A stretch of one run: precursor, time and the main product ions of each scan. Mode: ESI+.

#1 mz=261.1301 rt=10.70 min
108.061 (15%)
121.101 (9%)
163.104 (13%)
189.076 (11%)
191.096 (8%)
215.880 (11%)
217.876 (3%)
218.158 (6%)
261.127 (100%)

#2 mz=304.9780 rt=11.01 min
165.090 (62%)
170.964 (87%)
209.122 (44%)
229.898 (100%)
236.991 (79%)
303.149 (78%)

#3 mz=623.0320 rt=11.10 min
125.997 (25%)
208.969 (24%)
311.201 (23%)
340.956 (22%)
411.974 (20%)
449.951 (20%)
456.005 (22%)
457.976 (20%)
477.984 (32%)
540.011 (100%)
558.007 (29%)
620.367 (22%)
621.382 (25%)
621.418 (28%)

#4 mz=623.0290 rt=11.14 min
158.966 (20%)
167.999 (17%)
289.939 (20%)
331.951 (28%)
349.943 (19%)
413.965 (24%)
415.969 (34%)
455.992 (44%)
478.004 (23%)
538.010 (17%)
540.008 (100%)
541.021 (29%)
558.018 (37%)
623.027 (58%)

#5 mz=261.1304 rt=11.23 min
133.980 (14%)
157.004 (16%)
170.997 (15%)
192.873 (11%)
205.137 (8%)
259.112 (13%)
259.214 (13%)
261.129 (100%)

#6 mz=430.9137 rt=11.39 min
156.990 (11%)
158.964 (100%)
162.011 (9%)
194.034 (10%)
204.981 (11%)
226.949 (30%)
249.067 (9%)
296.955 (8%)
317.935 (12%)
319.050 (14%)
337.007 (11%)
362.964 (9%)
386.962 (8%)
429.272 (9%)

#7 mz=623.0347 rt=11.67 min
97.100 (47%)
180.966 (38%)
206.967 (49%)
226.954 (57%)
269.928 (38%)
290.926 (44%)
391.985 (39%)
393.972 (39%)
440.981 (55%)
476.002 (42%)
478.001 (45%)
539.994 (100%)
557.965 (44%)
558.032 (42%)

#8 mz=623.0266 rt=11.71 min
105.986 (19%)
186.964 (28%)
216.993 (20%)
291.950 (19%)
306.989 (19%)
329.960 (28%)
393.980 (20%)
455.151 (22%)
455.985 (21%)
478.010 (35%)
540.005 (100%)
620.365 (27%)
620.418 (25%)
623.021 (52%)

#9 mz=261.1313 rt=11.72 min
165.096 (15%)
178.113 (12%)
203.152 (13%)
215.083 (12%)
215.892 (7%)
233.890 (9%)
261.132 (100%)

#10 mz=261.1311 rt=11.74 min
115.966 (15%)
194.028 (15%)
202.074 (12%)
261.133 (100%)

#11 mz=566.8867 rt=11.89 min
158.962 (46%)
175.028 (17%)
179.063 (11%)
198.963 (11%)
211.086 (11%)
226.950 (100%)
228.952 (11%)
269.952 (16%)
345.209 (11%)
362.998 (11%)
386.132 (12%)
478.226 (13%)
563.426 (16%)
564.378 (14%)

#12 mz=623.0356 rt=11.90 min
167.949 (45%)
200.949 (36%)
226.950 (33%)
274.929 (30%)
331.961 (30%)
351.010 (40%)
413.981 (29%)
445.790 (29%)
456.029 (29%)
475.991 (32%)
477.988 (100%)
540.013 (50%)
569.997 (28%)
620.367 (62%)

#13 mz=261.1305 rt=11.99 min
171.996 (8%)
191.000 (7%)
194.132 (6%)
230.863 (7%)
256.892 (11%)
261.129 (100%)

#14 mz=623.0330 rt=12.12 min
115.083 (12%)
185.087 (14%)
205.053 (12%)
290.922 (13%)
415.968 (22%)
475.992 (26%)
477.005 (13%)
477.960 (15%)
483.004 (13%)
540.012 (93%)
541.010 (29%)
558.015 (30%)
621.423 (19%)
623.038 (100%)

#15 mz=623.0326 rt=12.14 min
125.993 (12%)
269.938 (10%)
291.943 (10%)
331.960 (24%)
391.981 (12%)
393.972 (21%)
415.973 (16%)
435.981 (10%)
455.985 (11%)
476.000 (12%)
477.989 (31%)
540.002 (65%)
558.008 (29%)
623.038 (100%)

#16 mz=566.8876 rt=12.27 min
158.967 (87%)
224.882 (7%)
226.952 (100%)
245.115 (13%)
268.062 (7%)
309.925 (9%)
343.229 (9%)
362.921 (11%)
381.225 (9%)
414.841 (8%)
434.964 (8%)
435.248 (14%)
522.218 (7%)
551.322 (7%)

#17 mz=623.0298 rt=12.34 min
289.945 (6%)
290.926 (7%)
311.950 (6%)
331.956 (8%)
351.957 (6%)
393.968 (13%)
415.969 (8%)
455.988 (11%)
475.987 (21%)
477.990 (29%)
540.003 (64%)
541.005 (13%)
558.015 (23%)
623.031 (100%)

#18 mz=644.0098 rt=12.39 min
214.915 (28%)
232.926 (12%)
291.123 (18%)
310.895 (14%)
312.855 (13%)
392.789 (12%)
424.234 (16%)
497.658 (12%)
575.270 (13%)
576.491 (14%)
583.490 (18%)
628.302 (15%)
629.373 (19%)
644.017 (100%)

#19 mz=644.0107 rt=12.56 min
141.962 (9%)
214.910 (7%)
230.886 (7%)
257.802 (7%)
310.975 (8%)
320.792 (10%)
336.801 (8%)
360.087 (8%)
553.656 (9%)
598.099 (7%)
615.686 (11%)
619.175 (8%)
622.008 (10%)
644.007 (100%)

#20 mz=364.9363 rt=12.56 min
163.011 (19%)
172.859 (17%)
190.877 (30%)
202.873 (20%)
208.878 (19%)
215.889 (20%)
217.886 (22%)
218.868 (36%)
226.894 (32%)
246.866 (100%)
259.892 (18%)
264.881 (23%)
301.762 (17%)
346.830 (20%)

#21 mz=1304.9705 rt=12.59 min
230.901 (6%)
246.863 (6%)
248.900 (6%)
260.893 (10%)
683.953 (13%)
684.980 (9%)
701.813 (6%)
701.963 (100%)
702.970 (30%)
703.950 (52%)
704.973 (11%)
711.962 (17%)
713.944 (10%)
1304.981 (25%)

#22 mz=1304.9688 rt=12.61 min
226.904 (8%)
230.889 (11%)
264.886 (8%)
266.908 (8%)
622.047 (12%)
683.952 (8%)
683.988 (11%)
701.975 (100%)
702.947 (15%)
703.967 (59%)
711.933 (10%)
711.979 (23%)
713.955 (15%)
1304.976 (30%)

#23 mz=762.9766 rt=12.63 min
167.999 (11%)
266.911 (15%)
440.866 (13%)
521.319 (19%)
540.001 (28%)
544.005 (18%)
602.023 (32%)
641.600 (13%)
677.967 (100%)
695.976 (62%)
701.887 (10%)
705.975 (17%)
721.949 (56%)
739.957 (53%)

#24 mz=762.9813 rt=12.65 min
230.888 (20%)
243.931 (16%)
462.223 (16%)
477.994 (17%)
529.929 (20%)
540.022 (21%)
602.040 (34%)
635.604 (21%)
659.915 (16%)
677.960 (100%)
695.962 (74%)
705.962 (24%)
721.960 (86%)
739.963 (35%)

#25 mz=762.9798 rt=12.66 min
171.994 (23%)
248.902 (28%)
540.007 (26%)
581.888 (23%)
602.026 (97%)
622.061 (32%)
640.669 (28%)
673.534 (22%)
677.963 (100%)
678.986 (21%)
695.979 (89%)
696.970 (24%)
721.943 (86%)
739.958 (73%)

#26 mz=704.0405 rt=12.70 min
137.070 (11%)
201.129 (13%)
230.895 (12%)
394.744 (11%)
423.263 (12%)
456.210 (14%)
475.188 (14%)
495.210 (13%)
507.230 (11%)
539.165 (13%)
539.618 (12%)
572.662 (12%)
602.016 (16%)
644.000 (100%)

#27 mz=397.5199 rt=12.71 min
113.965 (17%)
115.961 (100%)
131.976 (16%)
133.972 (35%)
159.971 (19%)
286.969 (34%)
307.975 (16%)
308.980 (20%)
311.942 (19%)
316.982 (24%)
318.971 (35%)
337.988 (16%)
339.987 (21%)
355.958 (15%)

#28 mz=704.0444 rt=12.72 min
162.017 (16%)
212.977 (15%)
218.911 (14%)
229.118 (14%)
230.893 (16%)
236.922 (15%)
400.039 (14%)
451.793 (15%)
517.994 (17%)
574.598 (17%)
622.017 (19%)
644.007 (100%)
645.020 (41%)
689.600 (16%)

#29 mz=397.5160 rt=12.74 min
101.991 (12%)
103.012 (14%)
115.960 (100%)
116.962 (13%)
133.971 (19%)
169.947 (14%)
178.896 (12%)
227.966 (13%)
229.922 (17%)
276.818 (19%)
315.979 (14%)
318.981 (18%)
326.981 (18%)
333.950 (16%)

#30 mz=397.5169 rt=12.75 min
113.963 (21%)
115.960 (100%)
131.973 (16%)
133.972 (61%)
277.962 (18%)
294.978 (11%)
298.968 (17%)
307.976 (13%)
316.988 (11%)
328.983 (17%)
331.823 (13%)
355.960 (15%)
395.906 (11%)
395.977 (16%)

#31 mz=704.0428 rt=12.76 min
298.869 (15%)
302.811 (13%)
306.876 (13%)
360.847 (13%)
396.865 (15%)
449.769 (16%)
450.226 (18%)
488.585 (13%)
557.721 (13%)
601.956 (15%)
602.031 (19%)
620.665 (15%)
644.006 (100%)
645.004 (23%)

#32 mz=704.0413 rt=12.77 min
214.917 (9%)
215.932 (12%)
244.133 (9%)
290.911 (9%)
460.797 (10%)
555.819 (13%)
574.517 (9%)
576.278 (10%)
602.018 (20%)
622.026 (9%)
644.016 (100%)
645.042 (12%)
691.001 (10%)
697.961 (9%)

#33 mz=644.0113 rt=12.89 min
208.016 (19%)
258.922 (19%)
318.768 (12%)
394.971 (13%)
398.885 (12%)
453.830 (14%)
465.509 (17%)
563.012 (14%)
582.014 (19%)
599.957 (39%)
602.012 (65%)
622.015 (15%)
639.960 (13%)
644.017 (100%)

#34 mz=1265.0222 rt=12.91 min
158.962 (8%)
173.078 (11%)
230.883 (9%)
578.791 (6%)
622.023 (17%)
623.048 (7%)
640.660 (7%)
643.934 (8%)
644.013 (100%)
645.028 (20%)
871.919 (6%)
988.497 (7%)
1059.786 (7%)
1140.464 (6%)

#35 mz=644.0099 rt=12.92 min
167.941 (10%)
188.940 (10%)
347.812 (8%)
397.832 (8%)
412.714 (9%)
424.763 (8%)
435.868 (8%)
458.941 (9%)
473.759 (8%)
540.007 (10%)
602.013 (13%)
603.030 (16%)
640.973 (8%)
644.010 (100%)

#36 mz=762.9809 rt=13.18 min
401.884 (12%)
482.738 (12%)
489.734 (11%)
502.027 (14%)
516.866 (14%)
540.006 (29%)
602.026 (42%)
622.021 (12%)
677.966 (100%)
679.063 (11%)
693.952 (11%)
695.975 (37%)
705.972 (22%)
721.959 (43%)

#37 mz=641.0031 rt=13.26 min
298.853 (21%)
332.818 (25%)
363.879 (28%)
376.862 (33%)
439.784 (18%)
457.009 (24%)
533.974 (29%)
539.320 (29%)
540.013 (41%)
582.089 (16%)
599.893 (27%)
602.025 (100%)

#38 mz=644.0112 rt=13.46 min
186.904 (8%)
256.942 (13%)
326.876 (7%)
364.860 (12%)
394.838 (10%)
509.674 (9%)
523.865 (11%)
559.478 (13%)
582.021 (10%)
602.029 (33%)
603.014 (15%)
617.969 (10%)
641.994 (9%)
644.019 (100%)

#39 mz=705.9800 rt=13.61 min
126.995 (16%)
311.051 (20%)
418.884 (10%)
498.605 (10%)
602.008 (23%)
603.022 (11%)
644.014 (100%)
644.062 (31%)
645.017 (27%)
646.007 (9%)
646.058 (11%)
665.941 (12%)
665.983 (10%)
705.989 (17%)

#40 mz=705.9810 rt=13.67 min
332.068 (9%)
371.766 (14%)
432.090 (8%)
511.904 (11%)
602.041 (20%)
602.087 (9%)
603.017 (13%)
622.035 (20%)
632.665 (11%)
644.022 (100%)
645.034 (17%)
647.996 (10%)
658.048 (10%)
705.971 (40%)

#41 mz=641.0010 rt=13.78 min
295.194 (13%)
353.150 (13%)
401.225 (19%)
439.785 (16%)
475.968 (14%)
562.004 (23%)
563.041 (20%)
590.926 (14%)
600.951 (15%)
601.965 (13%)
602.025 (100%)
606.052 (19%)
622.009 (16%)
641.009 (19%)

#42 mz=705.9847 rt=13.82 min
272.893 (14%)
337.784 (11%)
483.817 (9%)
518.702 (10%)
519.999 (16%)
523.656 (9%)
534.794 (9%)
581.989 (13%)
602.033 (33%)
603.026 (23%)
622.025 (13%)
644.009 (100%)
644.997 (23%)
685.986 (11%)

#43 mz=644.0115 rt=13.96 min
311.954 (12%)
362.821 (12%)
394.790 (11%)
438.922 (10%)
445.894 (10%)
461.877 (13%)
498.094 (13%)
522.668 (10%)
576.982 (14%)
582.018 (24%)
602.023 (18%)
602.084 (11%)
619.961 (11%)
644.017 (100%)

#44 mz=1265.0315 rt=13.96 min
226.951 (17%)
544.557 (12%)
551.807 (8%)
576.871 (13%)
620.672 (11%)
622.613 (8%)
641.944 (8%)
644.013 (100%)
645.015 (39%)
653.150 (12%)
1019.473 (8%)
1035.900 (8%)
1153.302 (9%)
1184.652 (12%)

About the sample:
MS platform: maXis
Study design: Oculina patagonica corals and the pathogens Vibrio mediterranei and Vibrio coralliilyticus were studied alone and together, in petri-dish cultures and in coral experiments at 20 and 28 °C. Corals were uninfected, infected, or exposed to vibrios enclosed in dialysis membranes. The aim was to see how Vibrio competition changes coral metabolomes.
Run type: medium control
Method: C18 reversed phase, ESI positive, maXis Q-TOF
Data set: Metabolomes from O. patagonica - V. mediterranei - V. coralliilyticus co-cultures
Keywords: Coral, vibrio, Coral bleaching
MassIVE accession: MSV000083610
